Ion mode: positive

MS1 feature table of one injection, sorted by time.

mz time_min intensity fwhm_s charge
175.025 1.12 2.4e1 3 -
133.063 1.12 2.0e1 3 -
309.095 1.12 2.6e1 5 -
116.068 1.13 1.3e1 5 -
495.013 1.14 4.1e1 3 -
291.035 1.14 2.0e1 6 -
116.042 1.14 1.4e1 5 -
145.065 1.14 1.3e1 4 -
182.082 1.14 9.0e0 3 -
724.969 1.14 8.5e0 6 -
157.021 1.16 8.2e1 5 -
165.062 1.17 3.3e1 6 -
593.017 1.17 1.6e1 5 -
363.021 1.18 1.6e1 5 -
104.112 1.18 3.6e1 3 -
134.051 1.20 2.8e1 6 -
102.054 1.20 1.5e1 7 -
141.960 1.22 4.4e1 3 -
147.081 1.22 4.4e1 8 -
123.048 1.22 2.4e1 5 -
130.053 1.23 5.1e1 8 -
131.031 1.23 1.2e1 5 -
148.063 1.25 1.1e2 10 -
148.066 1.26 1.1e2 5 -
738.150 1.29 1.2e1 4 -
497.023 1.29 9.1e0 5 -
460.199 1.31 9.6e1 3 -
146.096 1.33 1.1e2 3 -
370.082 1.34 8.9e0 4 -
185.010 1.35 1.1e2 4 -
147.033 1.35 1.7e1 7 -
123.047 1.37 4.6e1 3 -
246.981 1.38 2.0e1 3 -
127.047 1.39 1.3e1 6 -
268.962 1.39 1.1e1 4 -
111.025 1.40 3.2e1 3 -
165.059 1.40 8.8e1 5 -
141.966 1.40 5.8e1 11 -
106.052 1.40 5.1e0 4 -
128.960 1.41 1.1e1 4 -
